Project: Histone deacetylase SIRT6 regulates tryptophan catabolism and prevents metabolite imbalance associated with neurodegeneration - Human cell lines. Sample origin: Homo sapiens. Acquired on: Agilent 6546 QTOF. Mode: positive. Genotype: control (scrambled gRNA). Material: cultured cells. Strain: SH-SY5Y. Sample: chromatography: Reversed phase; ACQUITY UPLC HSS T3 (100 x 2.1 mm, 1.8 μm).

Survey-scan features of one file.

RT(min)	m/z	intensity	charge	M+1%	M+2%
2.25	307.149	8.7e4	-	-	-
2.25	260.160	5.2e4	-	-	-
2.25	262.128	4.2e4	-	-	-
2.25	123.044	4.1e4	-	-	-
2.25	246.144	4.1e4	-	-	-
2.25	915.171	3.8e4	1	35	-
2.25	436.148	3.5e4	-	-	-
2.25	350.191	3.3e4	-	-	-
2.25	175.107	2.9e4	-	-	-
2.25	312.111	2.8e4	-	-	-
2.25	324.128	2.8e4	-	-	-
2.25	629.161	2.7e4	-	-	-
2.25	208.063	2.5e4	-	-	-
2.25	389.204	2.4e4	-	-	-
2.25	932.236	2.1e4	-	-	-
2.25	931.230	2.1e4	-	-	-
2.25	612.180	2.0e4	-	-	-
2.25	233.149	1.9e4	-	-	-
2.25	503.149	1.9e4	-	-	-
2.25	194.084	1.9e4	-	-	-
2.25	119.049	1.8e4	-	-	-
2.25	260.196	1.8e4	-	-	-
2.25	186.058	1.7e4	-	-	-
2.25	375.223	1.7e4	-	-	-
2.25	486.171	1.6e4	-	-	-
2.25	281.151	1.5e4	-	-	-
2.25	196.180	1.5e4	-	-	-
2.25	233.059	1.5e4	-	-	-
2.25	147.044	1.5e4	-	-	-
2.25	278.122	1.4e4	-	-	-
2.25	297.056	1.3e4	-	-	-
2.27	964.205	1.0e5	1	44	39
2.27	294.154	9.7e4	1	16	-
2.27	815.085	8.7e4	1	28	-
2.27	380.112	8.0e4	1	16	-
2.27	321.165	5.0e4	-	-	-
2.27	453.170	4.7e4	-	-	-
2.27	937.152	3.8e4	1	38	-
2.27	436.192	2.9e4	-	-	-
2.27	401.213	2.5e4	-	-	-
2.27	653.127	2.4e4	-	-	-
2.27	69.070	2.0e4	-	-	-
2.27	492.124	1.9e4	-	-	-
2.27	115.075	1.9e4	-	-	-
2.27	954.218	1.8e4	-	-	-
2.27	651.139	1.8e4	-	-	-
2.27	789.161	1.7e4	-	-	-
2.27	942.723	1.6e4	-	-	-
2.27	322.077	1.5e4	-	-	-
2.27	305.097	1.4e4	-	-	-
2.29	659.136	1.1e5	1	28	-
2.29	859.048	1.1e5	1	27	-
2.29	221.092	1.0e5	-	-	-
2.29	241.154	6.9e4	1	15	-
2.29	198.037	6.3e4	-	-	-
2.29	308.583	4.6e4	-	-	-
2.29	986.186	4.4e4	-	-	-
2.29	651.113	4.1e4	1	31	-
2.29	344.058	3.7e4	-	-	-
2.29	689.075	3.5e4	-	-	-
2.29	959.134	2.9e4	-	-	-
2.29	288.202	2.6e4	-	-	-
2.29	342.072	2.4e4	-	-	-
2.29	129.052	2.4e4	-	-	-
2.29	241.079	2.3e4	-	-	-
2.29	189.069	2.2e4	-	-	-
2.29	308.074	2.1e4	-	-	-
2.29	458.233	2.1e4	-	-	-
2.29	322.106	1.8e4	-	-	-
2.29	402.093	1.6e4	-	-	-
2.29	733.107	1.5e4	-	-	-
2.29	229.118	1.4e4	-	-	-
2.29	222.196	1.3e4	-	-	-
2.31	229.154	9.9e4	1	15	-
2.31	247.128	9.8e4	1	13	-
2.31	499.115	9.7e4	-	-	-
2.31	145.037	8.0e4	-	-	-
2.31	226.045	7.7e4	-	-	-
2.31	172.040	6.8e4	-	-	-
2.31	485.271	6.0e4	-	-	-
2.31	233.113	5.9e4	-	-	-
2.31	681.117	5.6e4	-	-	-
2.31	686.097	5.5e4	1	26	-
2.31	881.031	5.2e4	1	33	15
2.31	703.099	2.5e4	-	-	-
2.31	135.003	2.3e4	-	-	-
2.31	368.028	2.2e4	-	-	-
2.31	174.013	1.9e4	-	-	-
2.31	981.116	1.6e4	-	-	-
2.31	673.094	1.5e4	-	-	-
2.31	768.079	1.3e4	-	-	-
2.33	679.104	8.5e4	1	33	-
2.33	461.223	3.4e4	-	-	-
2.33	351.040	3.3e4	-	-	-
2.33	278.116	3.1e4	-	-	-
2.33	903.013	2.9e4	-	-	-
2.33	450.019	2.3e4	-	-	-
2.33	513.989	2.1e4	-	-	-
2.33	924.994	2.1e4	-	-	-
2.33	708.078	1.8e4	-	-	-
2.33	236.998	1.8e4	-	-	-
2.33	545.957	1.6e4	-	-	-
2.33	535.971	1.4e4	-	-	-
2.33	194.022	1.4e4	-	-	-
2.35	573.948	1.0e5	1	16	-
2.35	630.069	9.8e4	-	-	-
2.35	652.051	7.6e4	1	20	-
2.35	249.180	6.5e4	1	13	-
2.35	335.156	3.9e4	-	-	-
2.35	701.085	3.7e4	1	37	-
2.35	431.994	3.0e4	-	-	-
2.35	132.338	3.0e4	-	-	-
2.35	283.126	2.8e4	-	-	-
2.35	147.112	2.7e4	-	-	-
2.35	705.041	2.6e4	-	-	-
2.35	348.212	2.6e4	-	-	-
2.35	214.068	2.2e4	-	-	-
2.35	379.121	2.2e4	-	-	-
2.35	312.165	1.9e4	-	-	-
2.35	545.978	1.6e4	-	-	-
2.35	472.002	1.5e4	-	-	-
2.35	254.149	1.5e4	-	-	-
2.35	280.091	1.4e4	-	-	-
2.35	636.071	1.4e4	-	-	-
2.35	433.992	1.3e4	-	-	-
2.35	567.937	1.3e4	-	-	-
2.35	623.100	1.3e4	-	-	-
2.37	271.092	1.1e5	1	14	-
2.37	293.074	9.9e4	-	-	-
2.37	387.100	8.5e4	1	16	30
2.37	232.025	8.0e4	-	-	-
2.37	739.182	7.5e4	1	28	-
2.37	371.192	7.3e4	1	24	-
2.37	334.147	5.9e4	-	-	-
2.37	87.093	5.8e4	-	-	-
2.37	185.032	5.5e4	-	-	-
2.37	175.119	5.3e4	-	-	-
2.37	215.139	5.2e4	-	-	-
2.37	595.929	5.2e4	-	-	-
2.37	132.313	5.0e4	-	-	-
2.37	132.323	4.9e4	3	21	-
2.37	823.102	3.9e4	1	34	-
2.37	132.353	3.6e4	-	-	-
2.37	416.260	3.5e4	1	37	-
2.37	87.106	3.5e4	-	-	-
2.37	341.137	3.3e4	-	-	-
2.37	482.218	2.9e4	-	-	-
2.37	192.039	2.8e4	-	-	-
2.37	432.237	2.5e4	-	-	-
2.37	749.005	2.4e4	-	-	-
2.37	365.118	2.2e4	-	-	-
2.37	307.158	2.2e4	-	-	-
2.37	713.989	2.1e4	1	40	-
2.37	503.017	2.1e4	-	-	-
2.37	132.461	2.0e4	-	-	-
2.37	296.015	2.0e4	-	-	-
2.37	540.176	1.9e4	-	-	-
2.37	132.897	1.9e4	-	-	-
2.37	438.241	1.8e4	-	-	-
2.37	845.084	1.7e4	-	-	-
2.37	132.493	1.7e4	-	-	-
2.37	585.070	1.6e4	-	-	-
2.37	712.134	1.6e4	-	-	-
2.37	615.085	1.5e4	-	-	-
2.37	373.024	1.5e4	-	-	-
2.37	399.144	1.5e4	-	-	-
2.37	302.011	1.5e4	-	-	-
2.37	132.475	1.5e4	-	-	-
2.37	727.023	1.5e4	-	-	-
2.37	274.032	1.4e4	-	-	-
2.37	132.552	1.4e4	-	-	-
2.37	655.091	1.3e4	-	-	-
2.37	132.537	1.3e4	-	-	-
2.37	526.959	1.3e4	-	-	-
2.39	305.170	1.1e5	-	-	-
2.39	132.274	8.7e4	-	-	-
2.39	146.165	6.8e4	-	-	-
2.39	366.115	5.4e4	-	-	-
2.39	291.982	4.7e4	-	-	-
2.39	219.026	4.6e4	-	-	-
2.39	344.133	4.6e4	-	-	-
2.39	445.058	4.5e4	-	-	-
2.39	674.033	3.4e4	1	28	-
2.39	447.056	2.9e4	-	-	-
2.39	293.979	2.8e4	-	-	-
2.39	265.111	2.5e4	-	-	-
2.39	867.065	2.4e4	-	-	-
2.39	172.056	1.9e4	-	-	-
2.39	505.014	1.8e4	-	-	-
2.39	349.941	1.7e4	-	-	-
2.39	90.055	1.7e4	-	-	-
2.39	317.996	1.6e4	-	-	-
2.39	270.001	1.6e4	-	-	-
2.39	249.998	1.5e4	-	-	-
2.39	132.506	1.5e4	-	-	-
2.39	351.938	1.4e4	-	-	-
2.41	334.196	1.1e5	1	22	-
2.41	203.102	1.1e5	-	-	-
2.41	176.037	1.0e5	-	-	-
2.41	142.938	5.5e4	-	-	-
2.41	790.102	4.4e4	1	28	-
2.41	768.121	3.6e4	1	30	-
2.41	196.057	3.3e4	-	-	-
2.41	812.084	3.0e4	-	-	-
2.41	198.019	1.8e4	-	-	-
2.41	834.066	1.5e4	-	-	-
2.41	158.165	1.4e4	-	-	-
2.41	211.053	1.3e4	-	-	-
2.44	225.084	6.8e4	-	-	-
2.44	189.123	6.5e4	-	-	-
2.44	338.056	4.8e4	-	-	-
2.44	396.014	2.7e4	-	-	-
2.44	692.007	2.6e4	1	37	-
2.44	294.092	2.1e4	-	-	-
2.46	281.024	1.1e5	-	-	-
2.46	324.988	1.0e5	-	-	-
2.46	184.979	6.2e4	-	-	-
2.46	346.969	4.7e4	-	-	-
2.46	242.938	4.5e4	-	-	-
2.46	178.971	4.0e4	-	-	-
2.46	108.042	3.2e4	-	-	-
2.46	691.974	3.2e4	-	-	-
2.46	678.939	3.1e4	-	-	-
2.46	713.956	3.1e4	-	-	-
2.46	151.096	2.5e4	-	-	-
2.46	735.938	2.3e4	-	-	-
2.46	536.025	2.3e4	-	-	-
2.46	282.947	2.3e4	-	-	-
2.46	514.044	2.2e4	-	-	-
2.46	357.213	2.1e4	-	-	-
2.46	172.096	2.1e4	-	-	-
2.46	527.111	2.1e4	-	-	-
2.46	332.047	2.0e4	-	-	-
2.46	171.062	1.9e4	-	-	-
2.46	73.028	1.8e4	-	-	-
2.46	399.186	1.6e4	-	-	-
2.46	244.935	1.5e4	-	-	-
2.46	366.052	1.4e4	-	-	-
2.46	549.090	1.4e4	-	-	-
2.46	304.928	1.3e4	-	-	-
2.48	384.089	7.9e4	-	-	-
2.48	220.956	4.1e4	-	-	-
2.48	172.133	4.0e4	-	-	-
2.48	212.052	3.8e4	-	-	-
2.48	307.063	3.4e4	-	-	-
2.48	406.070	2.8e4	-	-	-
2.48	285.082	2.7e4	-	-	-
2.48	170.042	2.2e4	-	-	-
2.48	119.034	1.8e4	-	-	-
2.48	190.071	1.7e4	-	-	-
2.50	277.175	8.3e4	-	-	-
2.50	329.041	6.0e4	-	-	-
2.50	207.024	4.4e4	-	-	-
2.50	354.126	3.1e4	-	-	-
2.50	145.049	2.9e4	-	-	-
2.50	163.060	2.2e4	-	-	-
2.50	237.086	2.1e4	-	-	-
2.50	332.144	1.9e4	-	-	-
2.50	289.048	1.7e4	-	-	-
2.52	316.136	8.5e4	-	-	-
2.52	203.139	5.2e4	-	-	-
2.52	245.149	3.5e4	-	-	-
2.52	86.060	3.0e4	-	-	-
2.52	103.039	2.0e4	-	-	-
2.52	85.028	1.9e4	-	-	-
2.52	142.047	1.8e4	-	-	-
2.52	332.561	1.6e4	-	-	-
2.52	376.171	1.3e4	-	-	-
2.54	435.269	4.8e4	-	-	-
2.54	218.346	4.2e4	-	-	-
2.54	113.021	4.1e4	-	-	-
2.54	159.065	4.0e4	-	-	-
2.54	212.091	3.2e4	-	-	-
2.54	187.057	2.7e4	-	-	-
2.54	298.078	2.6e4	-	-	-
2.54	249.053	2.4e4	-	-	-
2.54	218.361	2.2e4	-	-	-
2.54	164.920	2.0e4	-	-	-
2.54	128.070	1.9e4	-	-	-
2.54	218.380	1.8e4	-	-	-
2.54	181.047	1.7e4	-	-	-
2.54	192.024	1.5e4	-	-	-
2.54	164.073	1.4e4	-	-	-
2.56	168.026	3.4e4	-	-	-
2.56	146.044	3.3e4	-	-	-
2.56	157.083	3.1e4	-	-	-
2.56	162.058	3.0e4	-	-	-
2.56	341.181	2.5e4	-	-	-
2.56	112.037	1.5e4	-	-	-
2.56	136.048	1.4e4	-	-	-
2.58	143.068	7.0e4	-	-	-
2.58	220.063	3.8e4	-	-	-
2.58	127.038	2.5e4	-	-	-
2.58	149.018	2.3e4	-	-	-
2.58	180.014	2.2e4	-	-	-
2.58	548.088	2.1e4	2	44	-
2.58	202.118	1.9e4	-	-	-
2.58	180.101	1.9e4	-	-	-
2.58	589.281	1.7e4	-	-	-
2.58	87.044	1.7e4	-	-	-
2.60	481.153	1.1e5	1	20	-
2.60	372.083	1.1e5	1	16	-
2.60	120.065	1.1e5	-	-	-
2.60	215.139	7.5e4	1	11	-
2.60	459.171	5.1e4	-	-	-
2.60	394.065	3.5e4	-	-	-
2.60	503.135	3.4e4	-	-	-
2.60	144.102	2.6e4	-	-	-
2.60	472.239	2.5e4	-	-	-
2.60	101.003	2.4e4	-	-	-
2.60	416.047	1.8e4	-	-	-
2.60	537.098	1.5e4	2	50	-
2.62	189.123	8.5e4	-	-	-
2.62	134.045	3.8e4	-	-	-
2.62	279.100	2.8e4	-	-	-
2.62	382.121	2.5e4	-	-	-
2.62	329.181	2.0e4	-	-	-
2.62	454.182	1.6e4	-	-	-
2.62	360.139	1.4e4	-	-	-
2.62	252.108	1.3e4	-	-	-
2.64	203.081	7.7e4	1	24	-
2.64	106.050	3.2e4	-	-	-
2.64	184.058	2.5e4	-	-	-
2.64	265.055	2.1e4	-	-	-
2.64	527.955	1.9e4	-	-	-
2.64	265.085	1.9e4	-	-	-
2.64	307.260	1.6e4	-	-	-
2.67	198.052	8.0e4	-	-	-
2.67	218.981	5.5e4	-	-	-
2.67	243.073	4.8e4	-	-	-
2.67	181.026	4.6e4	-	-	-
2.67	338.118	3.9e4	-	-	-
2.67	191.040	3.4e4	-	-	-
2.67	198.862	2.8e4	-	-	-
2.67	233.099	2.7e4	-	-	-
2.67	247.115	2.2e4	-	-	-
2.67	241.058	2.0e4	-	-	-
2.67	254.823	1.6e4	-	-	-
2.69	326.145	7.0e4	1	15	-
2.69	451.092	5.9e4	1	20	-
2.69	96.921	4.8e4	-	-	-
2.69	303.145	2.1e4	1	34	-
2.69	269.112	1.9e4	-	-	-
2.69	124.037	1.4e4	-	-	-
2.69	209.092	1.3e4	-	-	-
2.71	296.121	8.7e4	1	13	-
2.71	138.906	7.7e4	-	-	-
2.71	263.095	4.3e4	-	-	-
2.71	144.065	4.2e4	-	-	-
2.71	201.073	4.1e4	-	-	-
2.71	274.139	2.9e4	-	-	-
2.71	166.047	2.8e4	-	-	-
2.71	256.820	2.1e4	-	-	-
2.71	279.229	2.1e4	-	-	-
2.71	98.919	1.8e4	-	-	-
2.71	206.893	1.3e4	-	-	-
2.73	144.047	7.5e4	-	-	-
2.73	140.903	5.1e4	-	-	-
2.73	245.149	2.4e4	-	-	-
2.73	148.935	1.6e4	-	-	-
2.73	110.008	1.6e4	-	-	-
2.75	82.945	8.1e4	-	-	-
2.75	104.107	3.9e4	-	-	-
2.75	210.076	3.0e4	-	-	-
2.75	265.111	3.0e4	-	-	-
2.75	196.865	2.8e4	-	-	-
2.75	505.972	2.3e4	-	-	-
2.75	608.087	2.2e4	1	28	-
2.75	106.026	2.2e4	-	-	-
2.75	178.122	1.5e4	-	-	-
2.75	222.196	1.3e4	-	-	-
2.77	137.071	2.0e4	-	-	-
2.77	618.872	1.5e4	-	-	-
2.79	239.102	5.6e4	-	-	-
2.79	169.047	2.5e4	-	-	-
2.79	253.118	2.3e4	-	-	-
2.79	390.186	1.4e4	-	-	-
2.81	240.084	9.9e4	-	-	-
2.81	218.102	2.6e4	-	-	-
2.81	97.088	2.5e4	-	-	-
2.81	262.201	2.2e4	-	-	-
2.81	332.121	1.6e4	-	-	-
2.83	310.139	9.9e4	1	17	-
2.83	241.079	5.9e4	-	-	-
2.83	200.091	4.4e4	-	-	-
2.83	137.045	3.1e4	-	-	-
2.83	175.086	3.0e4	-	-	-
2.83	316.126	2.8e4	-	-	-
2.83	195.110	2.4e4	-	-	-
2.83	283.103	2.3e4	-	-	-
2.83	173.128	2.3e4	-	-	-
2.83	305.085	2.2e4	-	-	-
2.83	401.202	1.9e4	-	-	-
2.83	262.066	1.6e4	-	-	-
2.83	640.854	1.5e4	-	-	-
2.85	217.154	9.1e4	-	-	-
2.85	688.154	3.1e4	1	29	-
2.85	372.083	3.1e4	-	-	-
2.85	378.094	1.8e4	-	-	-
2.85	232.154	1.6e4	-	-	-
